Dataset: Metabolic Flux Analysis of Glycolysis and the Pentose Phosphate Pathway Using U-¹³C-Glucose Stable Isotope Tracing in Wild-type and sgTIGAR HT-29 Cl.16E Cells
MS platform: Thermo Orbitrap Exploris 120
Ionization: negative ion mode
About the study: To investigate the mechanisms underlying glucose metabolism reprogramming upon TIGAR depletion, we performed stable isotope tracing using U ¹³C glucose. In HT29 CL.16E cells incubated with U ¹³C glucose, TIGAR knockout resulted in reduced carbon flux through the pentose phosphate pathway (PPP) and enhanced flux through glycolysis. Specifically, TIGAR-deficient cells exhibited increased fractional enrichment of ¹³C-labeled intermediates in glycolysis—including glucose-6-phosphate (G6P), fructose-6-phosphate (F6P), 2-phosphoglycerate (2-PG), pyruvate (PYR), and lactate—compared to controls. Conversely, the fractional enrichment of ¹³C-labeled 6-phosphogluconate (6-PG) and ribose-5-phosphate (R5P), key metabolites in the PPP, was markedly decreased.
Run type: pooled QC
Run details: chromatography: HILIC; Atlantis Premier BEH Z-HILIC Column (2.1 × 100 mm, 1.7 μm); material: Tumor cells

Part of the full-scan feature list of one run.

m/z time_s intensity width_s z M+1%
134.8656 1 2.3e5 1 - -
103.9567 1 1.6e5 2 - -
105.9549 1 8.0e4 2 - -
147.9466 1 6.9e4 2 - -
127.8974 1 6.6e4 3 - -
149.9447 1 3.2e4 3 - -
146.9085 2 4.1e4 2 - -
130.9313 2 2.8e4 2 - -
112.9225 2 8.6e4 3 - -
138.8602 2 3.2e4 4 - -
136.8629 3 2.5e5 4 - -
85.9996 3 1.9e5 5 - -
93.0095 3 6.9e4 4 - -
155.8742 3 6.8e4 5 - -
157.8720 3 3.1e4 4 - -
137.9052 3 2.8e4 4 - -
141.8681 4 1.1e5 3 - -
143.8652 5 7.4e4 9 - -
116.0717 5 6.3e4 3 - -
159.8786 5 5.2e4 8 - -
121.9440 5 3.1e4 3 - -
94.9806 5 9.0e4 8 - -
109.0156 6 3.9e4 3 - -
119.0170 6 1.2e5 5 - -
99.9258 6 3.7e4 3 - -
85.9996 7 2.0e5 5 - -
80.0016 7 9.0e4 4 - -
118.0159 7 5.6e4 2 - -
88.0404 7 1.4e5 8 - -
74.0248 7 6.7e4 4 - -
92.0132 7 2.1e4 2 - -
112.9225 8 5.8e4 3 - -
112.9993 8 2.3e4 8 - -
143.1078 9 9.5e4 8 - -
93.0095 9 8.0e4 6 - -
83.0251 9 8.0e4 2 - -
74.0248 9 7.0e4 8 - -
85.0295 9 3.7e4 4 - -
121.9440 9 3.6e4 3 - -
89.0244 9 1.4e5 5 - -
114.0562 9 8.8e4 3 - -
121.0156 9 6.3e4 7 - -
98.0248 9 6.2e4 6 - -
118.9926 9 3.5e4 6 - -
85.9996 10 2.0e5 6 - -
104.0128 10 5.1e4 8 - -
96.0094 10 4.2e4 4 - -
80.0016 10 9.3e4 4 - -
99.9258 10 5.6e4 4 - -
96.0203 11 9.3e4 8 - -
119.0170 11 1.2e5 7 - -
92.0254 11 7.2e4 6 - -
109.0156 11 4.2e4 9 - -
87.0451 11 2.7e4 5 - -
72.9931 12 2.5e4 3 - -
88.0404 12 1.4e5 3 - -
118.0159 12 6.2e4 7 - -
111.0200 12 5.7e4 2 - -
89.0244 13 1.3e5 3 - -
98.0248 13 6.1e4 11 - -
85.0295 13 3.8e4 3 - -
80.0016 13 8.9e4 3 - -
91.0302 13 8.2e4 12 1 4
145.0268 13 6.0e4 13 - -
112.9225 13 5.4e4 4 - -
96.0203 14 9.8e4 5 - -
118.0162 14 5.5e4 2 - -
118.9926 14 3.7e4 7 - -
76.9700 14 3.6e4 39 - -
112.9993 14 2.5e4 7 - -
89.0244 14 1.4e5 4 - -
85.9996 15 2.0e5 4 - -
88.0404 15 1.4e5 4 - -
130.0874 15 9.6e4 4 - -
111.0200 15 5.3e4 4 - -
121.9441 15 3.6e4 7 - -
80.0016 16 9.7e4 3 - -
87.0451 16 3.0e4 4 - -
93.0095 16 8.4e4 7 - -
134.0472 17 1.8e5 7 - -
83.0251 17 8.0e4 13 - -
94.9806 17 7.8e4 3 - -
74.0248 17 7.1e4 4 - -
116.9725 17 2.6e4 13 - -
135.0424 18 8.8e4 12 - -
121.0156 18 7.0e4 8 - -
118.0159 18 6.2e4 1 - -
112.9225 19 4.8e4 3 - -
143.9156 19 1.2e5 10 - -
134.8947 19 7.3e4 4 - -
99.9258 20 1.1e5 11 - -
94.9806 20 8.5e4 10 - -
89.0244 20 1.4e5 4 - -
96.0203 21 1.0e5 7 - -
93.0013 21 9.4e4 2 - -
74.9908 21 9.2e4 2 - -
87.0451 21 3.1e4 2 - -
144.8664 21 2.8e4 2 - -
149.0095 21 2.6e4 2 - -
112.9993 21 2.6e4 4 - -
153.8685 21 2.4e4 4 - -
117.9287 21 1.3e5 3 1 8
158.9390 21 1.2e5 76 - -
143.1078 21 1.0e5 6 - -
85.9996 22 2.4e5 8 - -
118.0047 22 1.0e5 1 - -
93.0095 22 7.6e4 7 - -
114.9341 22 5.5e4 4 - -
78.9189 22 3.9e4 5 - -
80.9169 22 3.8e4 4 - -
135.8948 22 3.6e4 4 1 7
118.9269 22 3.2e4 4 - -
114.0098 22 2.6e4 2 - -
118.9183 22 2.2e4 4 - -
93.0014 22 4.9e4 3 - -
136.9914 22 2.4e4 6 - -
116.0255 23 1.9e5 1 1 7
72.9931 23 7.2e4 3 - -
109.9996 23 6.5e4 2 - -
130.0411 23 5.7e4 3 1 7
85.0295 23 5.3e4 9 1 8
112.9225 23 4.7e4 6 - -
87.0451 23 3.1e4 2 - -
144.0204 23 2.5e4 3 - -
123.9021 23 8.0e4 6 - -
115.0302 23 4.6e4 2 - -
144.0567 23 2.9e4 2 - -
77.0145 23 2.3e4 2 - -
142.0411 23 2.1e4 3 - -
126.9957 24 9.0e4 1 - -
132.0568 24 3.5e4 2 - -
92.0334 24 3.5e4 2 - -
105.0459 24 3.0e4 2 - -
128.9927 24 2.8e4 1 - -
79.0302 24 2.9e5 2 - -
147.0452 24 2.2e5 2 1 9
96.0203 24 1.1e5 3 - -
149.0608 24 9.7e4 3 1 9
108.0203 24 5.2e4 2 - -
118.0411 24 5.1e4 3 1 6
129.0921 24 5.0e4 5 1 8
115.0765 24 3.1e4 4 - -
149.0095 24 2.8e4 2 - -
111.0816 24 2.1e4 3 - -
116.0255 25 1.4e5 3 - -
111.0201 25 1.3e5 2 - -
132.0204 25 1.3e5 2 - -
77.0145 25 6.3e4 4 - -
146.9874 25 3.5e4 10 - -
136.0485 25 1.6e5 2 - -
150.0019 25 1.3e5 1 - -
106.0411 25 1.1e5 2 - -
81.9757 25 6.5e4 2 - -
108.9866 25 5.5e4 2 - -
125.0972 25 4.8e4 2 - -
99.0452 25 3.3e4 6 - -
113.0608 25 2.9e4 7 - -
154.0634 25 2.7e4 6 1 9
95.0502 25 2.3e4 7 - -
136.0166 26 2.7e5 2 1 7
89.0244 26 1.5e5 4 - -
146.0248 26 1.0e5 3 - -
118.0299 26 9.5e4 2 - -
97.0659 26 2.9e4 4 - -
109.0297 26 2.8e4 3 - -
137.0608 26 2.3e4 4 1 12
128.9970 26 8.2e4 2 - -
104.0129 26 7.1e4 7 1 5
109.0408 26 6.5e4 2 - -
130.9926 26 4.4e4 3 - -
108.0220 26 3.8e4 1 - -
143.0714 26 3.4e4 10 1 11
97.0295 26 3.2e4 3 - -
125.0609 26 2.1e4 6 - -
151.0764 26 1.6e5 1 1 9
80.0016 26 1.3e5 9 - -
145.0268 26 8.1e4 14 - -
98.0248 26 5.8e4 6 - -
123.9021 26 5.6e4 3 - -
114.0561 27 1.1e5 5 - -
85.0295 27 6.1e4 5 - -
145.0519 27 3.1e4 2 - -
108.0455 27 3.0e4 2 - -
118.0510 27 2.4e4 12 - -
116.0717 27 7.2e4 21 - -
111.0200 28 5.2e4 4 - -
83.0502 28 4.8e4 2 - -
87.0034 28 2.7e4 2 - -
150.0561 28 4.4e4 3 - -
112.0405 28 3.4e4 3 - -
136.0404 28 3.1e4 5 - -
127.0401 28 2.1e4 5 - -
134.8947 29 2.7e5 3 - -
123.0452 29 7.0e4 2 - -
112.9225 29 5.2e4 6 - -
83.0251 29 7.4e4 6 - -
104.0129 29 6.3e4 4 - -
87.0451 29 4.6e4 35 1 7
98.9491 30 2.2e5 2 - -
101.0608 30 1.8e5 4 - -
